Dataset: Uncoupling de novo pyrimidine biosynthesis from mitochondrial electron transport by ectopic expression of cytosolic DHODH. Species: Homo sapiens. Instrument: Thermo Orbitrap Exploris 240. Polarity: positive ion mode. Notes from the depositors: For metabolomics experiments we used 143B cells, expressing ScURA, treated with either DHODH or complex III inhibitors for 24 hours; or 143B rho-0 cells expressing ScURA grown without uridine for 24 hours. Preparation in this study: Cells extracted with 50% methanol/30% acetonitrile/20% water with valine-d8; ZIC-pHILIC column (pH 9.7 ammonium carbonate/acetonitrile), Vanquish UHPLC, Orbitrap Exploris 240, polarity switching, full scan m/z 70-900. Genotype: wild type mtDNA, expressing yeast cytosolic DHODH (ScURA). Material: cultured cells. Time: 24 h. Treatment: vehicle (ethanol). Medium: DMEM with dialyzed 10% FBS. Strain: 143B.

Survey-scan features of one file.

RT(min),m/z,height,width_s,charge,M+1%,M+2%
3.50,252.049,6.8e4,21,-,-,-
3.52,103.054,4.8e5,12,1,12,-
3.52,131.049,4.8e5,13,1,13,-
3.52,203.103,3.5e5,18,1,12,-
3.52,732.554,2.7e5,18,1,48,-
3.52,760.586,2.3e5,19,1,51,23
3.52,397.111,2.1e5,14,1,40,-
3.52,207.113,2.1e5,10,-,-,-
3.52,556.363,1.2e5,17,1,39,-
3.52,178.006,1.2e5,15,-,-,-
3.52,354.036,9.4e4,42,-,-,-
3.52,331.165,7.6e4,9,-,-,-
3.52,384.177,7.0e4,15,-,-,-
3.53,149.060,9.6e5,9,1,12,-
3.53,188.068,6.1e5,11,-,-,-
3.53,167.084,4.5e5,4,-,-,-
3.53,190.086,4.0e5,12,1,14,-
3.53,107.049,1.9e5,12,-,-,-
3.53,114.055,1.8e5,21,-,-,-
3.53,226.925,9.2e4,9,-,-,-
3.53,219.033,8.4e4,14,-,-,-
3.53,148.076,7.1e4,9,-,-,-
3.53,387.085,6.7e4,11,-,-,-
3.53,552.164,6.5e4,7,-,-,-
3.55,212.090,2.5e5,10,-,-,-
3.55,195.088,1.9e5,26,-,-,-
3.55,332.170,1.7e5,13,1,24,-
3.55,353.147,1.1e5,11,-,-,-
3.55,409.067,1.1e5,8,-,-,-
3.55,482.089,6.7e4,13,-,-,-
3.57,166.082,1.0e6,9,-,-,-
3.57,404.218,6.7e5,16,1,29,-
3.57,377.174,1.6e5,14,-,-,-
3.57,361.075,1.2e5,19,-,-,-
3.57,184.118,8.9e4,17,-,-,-
3.57,330.009,7.6e4,21,-,-,-
3.57,77.039,6.6e4,8,-,-,-
3.58,167.083,4.8e5,12,1,14,-
3.58,166.092,3.2e5,12,-,-,-
3.58,371.193,1.1e5,21,-,-,-
3.58,352.047,7.1e4,10,-,-,-
3.60,295.028,1.1e5,13,-,-,-
3.60,459.286,6.8e4,19,-,-,-
3.60,341.182,6.5e4,21,-,-,-
3.61,190.107,7.4e5,6,-,-,-
3.61,244.064,8.9e4,18,-,-,-
3.61,506.116,6.6e4,14,-,-,-
3.64,189.073,6.0e5,11,-,-,-
3.66,86.096,8.0e5,7,-,-,-
3.67,319.055,2.3e5,18,-,-,-
3.69,228.098,1.1e5,24,-,-,-
3.71,221.092,8.5e4,17,-,-,-
3.74,98.071,5.6e5,4,-,-,-
3.74,103.087,4.9e5,4,-,-,-
3.74,101.071,1.2e5,4,-,-,-
3.74,330.060,7.5e4,19,-,-,-
3.75,107.967,1.8e5,16,-,-,-
3.77,258.991,1.7e5,16,-,-,-
3.78,88.076,6.4e5,5,-,-,-
3.80,470.079,7.4e4,21,-,-,-
3.80,161.092,6.4e4,28,-,-,-
3.80,212.102,6.2e4,12,-,-,-
3.85,174.014,3.7e5,7,-,-,-
3.85,410.016,6.2e4,32,-,-,-
3.86,187.108,7.2e5,19,-,-,-
3.86,195.123,3.7e5,26,-,-,-
3.88,239.139,1.1e6,94,-,-,-
3.91,286.090,6.7e4,15,-,-,-
3.92,184.060,1.2e5,12,-,-,-
3.92,212.090,9.3e4,19,-,-,-
3.92,89.079,7.2e4,11,-,-,-
3.95,132.098,3.0e5,8,-,-,-
3.98,174.014,5.7e5,24,-,-,-
3.98,217.118,3.2e5,43,-,-,-
3.98,310.140,7.0e4,24,-,-,-
3.98,131.053,6.8e4,32,-,-,-
3.98,188.111,6.7e4,23,-,-,-
4.00,303.056,3.8e5,26,-,-,-
4.00,325.038,3.7e5,30,-,-,-
4.02,129.102,2.1e5,10,-,-,-
4.02,536.126,1.0e5,23,-,-,-
4.03,759.573,8.6e4,57,-,-,-
4.03,201.087,7.8e4,56,-,-,-
4.05,189.087,5.0e5,8,-,-,-
4.05,476.063,9.7e4,25,-,-,-
4.05,263.061,9.2e4,20,-,-,-
4.06,191.103,9.2e4,18,-,-,-
4.06,132.080,7.4e4,8,-,-,-
4.06,112.051,7.0e4,16,-,-,-
4.08,130.050,1.0e6,24,-,-,-
4.08,184.060,1.4e5,8,-,-,-
4.09,132.099,7.4e5,19,-,-,-
4.09,130.159,5.0e5,6,-,-,-
4.09,350.192,9.1e4,19,-,-,-
4.09,202.071,9.0e4,26,-,-,-
4.11,189.087,5.6e5,4,-,-,-
4.11,101.071,5.5e5,5,-,-,-
4.11,112.087,3.5e5,4,-,-,-
4.11,257.053,1.8e5,20,-,-,-
4.11,786.601,1.5e5,52,-,-,-
4.11,84.044,1.1e5,52,-,-,-
4.11,149.081,7.9e4,8,-,-,-
4.11,808.585,7.4e4,46,1,51,-
4.11,327.166,7.2e4,23,-,-,-
4.12,173.128,1.7e5,15,-,-,-
4.12,226.926,8.0e4,23,-,-,-
4.12,175.017,7.3e4,14,-,-,-
4.14,195.123,3.7e5,8,-,-,-
4.14,385.102,2.9e5,33,-,-,-
4.14,371.237,1.8e5,45,-,-,-
4.14,184.060,1.7e5,9,-,-,-
4.16,760.586,2.1e5,53,-,-,-
4.16,758.570,1.9e5,55,-,-,-
4.16,522.379,1.1e5,41,-,-,-
4.16,132.092,1.0e5,8,-,-,-
4.16,318.300,6.8e4,12,-,-,-
4.16,784.585,6.5e4,20,-,-,-
4.17,162.076,5.2e5,7,-,-,-
4.17,133.099,3.6e5,19,-,-,-
4.17,212.101,9.5e4,16,-,-,-
4.17,212.088,7.2e4,7,-,-,-
4.19,200.237,1.8e5,42,1,18,-
4.19,132.094,1.2e5,13,-,-,-
4.19,452.167,7.5e4,23,-,-,-
4.20,103.087,7.8e5,4,-,-,-
4.20,98.071,5.8e5,5,-,-,-
4.20,204.123,5.3e5,22,1,14,-
4.20,101.071,2.8e5,4,-,-,-
4.20,172.072,1.8e5,5,-,-,-
4.20,115.087,7.0e4,11,-,-,-
4.22,761.589,9.8e4,55,-,-,-
4.22,444.270,7.5e4,45,-,-,-
4.23,150.058,9.0e5,6,-,-,-
4.23,86.098,3.5e5,7,-,-,-
4.25,212.090,1.2e5,5,-,-,-
4.28,150.058,1.0e6,5,-,-,-
4.29,211.069,4.4e5,33,-,-,-
4.31,220.118,1.9e5,4,-,-,-
4.31,190.090,1.0e5,33,-,-,-
4.31,184.060,7.3e4,7,-,-,-
4.31,270.075,7.3e4,7,-,-,-
4.33,209.092,8.5e5,18,1,13,-
4.33,192.065,2.4e5,19,1,14,-
4.33,280.139,8.4e4,26,-,-,-
4.36,192.024,2.1e5,29,-,-,-
4.37,231.074,9.4e4,21,-,-,-
4.39,212.102,8.3e4,14,-,-,-
4.42,172.060,2.3e5,27,1,12,-
4.42,403.112,8.7e4,19,-,-,-
4.42,127.073,7.5e4,12,-,-,-
4.45,320.182,7.9e4,19,-,-,-
4.45,787.604,7.8e4,29,-,-,-
4.45,80.050,6.5e4,19,-,-,-
4.47,514.312,1.2e5,47,-,-,-
4.48,387.154,8.3e4,15,-,-,-
4.48,316.285,6.7e4,46,-,-,-
4.50,176.066,3.8e5,27,1,9,-
4.50,86.098,1.6e5,10,-,-,-
4.50,185.048,8.0e4,23,-,-,-
4.51,132.123,1.0e5,8,-,-,-
4.51,227.064,9.5e4,33,-,-,-
4.51,132.109,7.9e4,11,-,-,-
4.53,189.087,1.0e6,5,-,-,-
4.53,370.234,8.8e5,46,-,-,-
4.53,343.190,9.6e4,16,-,-,-
4.53,329.142,8.5e4,16,-,-,-
4.54,87.093,7.7e4,17,-,-,-
4.56,104.053,6.0e5,6,-,-,-
4.56,194.022,2.1e5,6,-,-,-
4.56,389.203,1.3e5,19,-,-,-
4.56,213.123,1.3e5,73,-,-,-
4.57,195.123,3.9e5,10,-,-,-
4.57,69.070,3.4e5,17,-,-,-
4.57,132.107,2.0e5,12,-,-,-
4.57,150.054,1.4e5,7,-,-,-
4.59,189.087,8.0e5,9,-,-,-
4.59,212.089,1.2e5,16,-,-,-
4.59,117.139,9.8e4,18,-,-,-
4.60,190.107,1.0e6,42,-,-,-
4.60,150.054,1.7e5,5,-,-,-
4.60,425.301,1.3e5,43,1,38,-
4.64,132.105,4.7e5,7,-,-,-
4.64,194.022,4.1e5,5,-,-,-
4.67,307.044,8.2e4,15,-,-,-
4.67,347.099,6.6e4,12,-,-,-
4.68,150.054,3.2e5,13,-,-,-
4.68,291.070,1.9e5,17,1,17,-
4.68,119.070,6.5e4,90,-,-,-
4.70,176.038,7.6e4,21,-,-,-
4.71,195.123,3.8e5,7,-,-,-
4.71,151.058,3.4e5,18,-,-,-
4.71,150.062,3.1e5,17,-,-,-
4.71,132.106,1.8e5,7,-,-,-
4.71,106.049,1.0e5,18,-,-,-
4.71,172.040,8.9e4,20,-,-,-
4.71,270.145,8.0e4,35,-,-,-
4.71,277.095,7.4e4,35,-,-,-
4.73,194.022,6.4e5,15,1,7,-
4.73,365.055,1.7e5,15,-,-,-
4.73,246.108,1.1e5,34,-,-,-
4.74,102.037,8.1e4,14,-,-,-
4.77,102.055,2.7e5,19,-,-,-
4.77,151.055,1.6e5,17,-,-,-
4.77,188.035,1.4e5,15,-,-,-
4.77,361.146,1.1e5,16,-,-,-
4.79,150.062,3.0e5,14,-,-,-
4.79,377.011,1.0e5,14,-,-,-
4.79,150.066,6.4e4,10,-,-,-
4.79,301.151,6.3e4,33,-,-,-
4.81,388.190,1.9e5,17,1,22,-
4.81,150.063,1.4e5,13,-,-,-
4.81,407.160,1.2e5,18,-,-,-
4.81,105.056,9.6e4,15,-,-,-
4.82,151.065,6.7e4,12,-,-,-
4.84,148.043,5.8e5,4,-,-,-
4.84,166.053,3.2e5,14,-,-,-
4.84,405.110,1.5e5,20,-,-,-
4.84,220.118,8.6e4,8,-,-,-
4.84,146.027,7.8e4,21,-,-,-
4.87,85.076,1.0e6,4,-,-,-
4.87,98.071,6.6e5,5,-,-,-
4.87,103.087,5.5e5,5,-,-,-
4.87,101.071,1.8e5,4,-,-,-
4.87,212.090,1.1e5,7,-,-,-
4.90,310.140,7.6e4,29,-,-,-
4.90,209.069,6.4e4,32,-,-,-
4.93,258.108,2.8e5,33,-,-,-
4.93,232.040,6.2e4,39,-,-,-
4.95,250.051,6.8e5,102,-,-,-
4.95,280.090,1.5e5,37,-,-,-
4.95,191.048,9.9e4,16,-,-,-
4.99,205.094,2.1e5,11,-,-,-
4.99,212.089,8.5e4,17,-,-,-
5.01,243.053,2.4e5,20,1,19,-
5.01,205.090,1.5e5,6,-,-,-
5.01,207.101,6.6e4,17,-,-,-
5.02,227.079,5.8e5,16,-,-,-
5.02,445.165,3.0e5,81,-,-,-
5.02,431.169,1.6e5,12,1,24,-
5.02,188.065,1.4e5,13,-,-,-
5.02,170.060,1.3e5,15,-,-,-
5.02,157.076,7.0e4,13,-,-,-
5.02,132.081,6.6e4,16,-,-,-
5.04,249.061,8.6e5,19,1,12,-
5.04,460.149,1.9e5,20,1,23,-
5.05,85.076,9.7e5,3,-,-,-
5.05,103.087,4.2e5,4,-,-,-
5.05,98.071,2.9e5,3,-,-,-
5.05,416.185,2.8e5,17,1,22,-
5.05,101.071,1.3e5,4,-,-,-
5.05,220.133,1.1e5,118,-,-,-
5.05,475.133,9.8e4,17,-,-,-
5.05,160.076,7.2e4,13,-,-,-
5.05,289.054,6.9e4,17,-,-,-
5.07,409.187,2.6e5,13,1,25,-
5.07,146.060,1.9e5,15,-,-,-
5.07,219.076,9.1e4,11,-,-,-
5.07,130.065,8.5e4,22,-,-,-
5.07,228.082,8.0e4,15,-,-,-
5.07,446.169,6.3e4,40,-,-,-
5.09,216.066,2.3e5,43,-,-,-
5.09,206.094,1.2e5,17,-,-,-
5.09,265.035,7.0e4,14,-,-,-
5.09,175.087,6.2e4,15,-,-,-
5.10,139.050,4.9e5,26,-,-,-
5.10,218.092,1.6e5,16,-,-,-
5.10,443.229,6.5e4,15,1,41,-
5.13,195.123,4.1e5,37,-,-,-
5.15,221.092,2.6e5,4,-,-,-
5.15,220.118,2.4e5,7,-,-,-
5.15,148.043,1.1e5,6,-,-,-
5.16,315.159,1.0e5,57,-,-,-
5.21,173.092,9.6e5,12,-,-,-
5.21,212.098,1.7e5,10,-,-,-
5.21,227.114,1.0e5,42,-,-,-
5.21,177.087,6.6e4,34,-,-,-
5.27,194.048,4.1e5,30,-,-,-
5.29,173.092,1.0e6,14,1,8,-
5.29,103.087,3.1e5,5,-,-,-
5.29,98.071,1.9e5,4,-,-,-
5.30,86.060,3.2e5,200,-,-,-
5.32,85.076,5.1e5,5,-,-,-
5.34,261.144,1.2e5,33,-,-,-
5.34,128.954,8.7e4,21,-,-,-
5.41,212.089,1.3e5,21,-,-,-
5.41,270.106,6.6e4,32,-,-,-
5.43,212.089,9.4e4,23,-,-,-
5.43,286.661,7.3e4,21,-,-,-
5.43,127.050,6.3e4,29,-,-,-
5.46,103.087,7.7e5,4,-,-,-
5.46,98.071,4.4e5,6,-,-,-
5.46,101.071,2.1e5,4,-,-,-
5.46,112.087,1.7e5,4,-,-,-
5.46,204.087,1.6e5,47,-,-,-
5.48,116.071,6.2e5,5,-,-,-
5.49,173.092,6.6e5,10,-,-,-
5.49,203.139,3.9e5,17,1,12,-
5.49,411.285,1.0e5,19,-,-,-
5.49,147.076,9.4e4,60,-,-,-
5.49,500.297,8.6e4,18,-,-,-
5.49,186.076,7.1e4,45,-,-,-
5.49,218.113,6.2e4,28,-,-,-
5.51,188.071,9.0e5,12,-,-,-
5.51,244.129,3.0e5,39,1,14,-
5.51,162.050,2.4e5,19,-,-,-
5.51,214.634,1.2e5,19,-,-,-
5.51,202.043,7.1e4,27,-,-,-
5.51,759.573,6.6e4,16,-,-,-
5.52,244.079,4.9e5,31,-,-,-
5.52,72.082,2.2e5,6,-,-,-
5.52,226.925,8.0e4,16,-,-,-
5.52,385.256,6.7e4,19,-,-,-
5.54,195.123,4.1e5,18,-,-,-
5.54,760.586,1.6e5,20,-,-,-
5.54,373.138,9.0e4,21,-,-,-
5.54,244.118,8.9e4,13,-,-,-
5.55,732.554,1.5e5,20,1,44,-
5.55,400.115,9.3e4,10,-,-,-
5.55,301.111,7.3e4,18,-,-,-
5.57,185.165,1.1e5,24,-,-,-
5.57,222.097,8.0e4,46,-,-,-
5.58,356.218,7.2e5,18,1,20,-
5.58,125.130,7.0e5,4,-,-,-
5.58,364.268,3.6e5,16,1,21,-
5.58,126.133,2.0e5,3,-,-,-
5.58,378.133,1.7e5,14,1,16,-
5.58,79.125,1.6e5,13,-,-,-
5.58,257.124,1.1e5,36,-,-,-
5.58,808.585,6.6e4,11,1,59,-
5.60,126.140,2.5e5,12,-,-,-
5.60,257.074,2.4e5,13,1,15,-
5.60,203.103,1.9e5,35,-,-,-
5.60,130.086,1.7e5,12,-,-,-
5.60,159.113,1.2e5,10,-,-,-
5.60,118.092,1.0e5,9,-,-,-
5.60,218.114,9.9e4,12,-,-,-
5.60,761.589,8.9e4,21,-,-,-
5.60,315.301,8.7e4,15,-,-,-
5.60,167.163,8.1e4,12,-,-,-
5.60,126.142,6.8e4,12,-,-,-
5.60,430.255,6.3e4,15,-,-,-
5.62,127.134,1.6e5,10,-,-,-
5.62,170.100,1.6e5,14,-,-,-
5.62,273.048,8.5e4,12,-,-,-
5.62,253.129,8.2e4,30,-,-,-
5.62,220.925,6.3e4,20,-,-,-
5.63,62.098,9.7e4,11,-,-,-
5.63,131.082,7.3e4,35,-,-,-
5.63,260.197,6.6e4,20,-,-,-
5.65,288.203,2.1e5,21,-,-,-
5.65,105.074,2.0e5,72,-,-,-
5.65,196.080,1.6e5,24,-,-,-
5.65,758.570,1.3e5,18,-,-,-
5.65,423.183,9.2e4,86,-,-,-
5.65,240.095,6.4e4,19,-,-,-
5.66,194.102,1.6e5,17,-,-,-
5.66,786.601,9.5e4,21,-,-,-
5.68,239.139,1.1e6,6,-,-,-
5.68,118.090,2.3e5,10,-,-,-
5.68,72.081,1.7e5,6,-,-,-
5.68,212.103,1.2e5,7,-,-,-
5.68,118.091,7.9e4,7,-,-,-
5.71,126.140,1.5e5,6,-,-,-
5.71,117.067,9.4e4,5,-,-,-
5.71,176.092,6.6e4,22,-,-,-
5.74,166.072,1.4e5,17,-,-,-
5.76,220.118,3.0e5,6,-,-,-
5.76,304.300,1.8e5,7,-,-,-
5.76,126.895,6.5e4,33,-,-,-
5.77,163.053,9.0e4,19,-,-,-
5.77,371.122,8.2e4,20,-,-,-
5.79,282.120,1.5e5,14,-,-,-
5.83,116.066,5.8e5,12,-,-,-
5.83,116.087,1.2e5,8,-,-,-
5.83,297.080,7.9e4,15,-,-,-
5.83,169.017,6.6e4,17,-,-,-
5.85,146.165,2.1e5,52,-,-,-
5.85,116.087,1.5e5,12,-,-,-
5.85,335.985,9.4e4,22,-,-,-
5.86,333.056,9.1e4,11,-,-,-
5.88,160.034,3.3e5,15,1,12,-
5.88,498.281,7.5e4,13,-,-,-
5.88,506.348,6.6e4,10,-,-,-
5.88,297.242,6.3e4,7,-,-,-
5.89,231.134,2.2e5,13,-,-,-
5.89,253.116,1.5e5,12,-,-,-
5.89,226.928,8.3e4,11,-,-,-
5.89,68.049,6.5e4,15,-,-,-
5.91,154.026,1.0e5,13,-,-,-
5.91,373.075,6.9e4,14,-,-,-
5.93,182.081,4.5e5,5,-,-,-
5.93,138.053,4.0e5,13,-,-,-
5.93,157.097,8.6e4,16,-,-,-
5.93,279.993,7.3e4,14,-,-,-
5.94,195.123,4.1e5,7,-,-,-
5.94,354.202,3.2e5,16,1,19,-
5.94,116.076,2.6e5,13,-,-,-
5.94,365.105,1.2e5,13,-,-,-
5.94,116.078,1.1e5,17,-,-,-
5.94,337.983,7.5e4,26,-,-,-
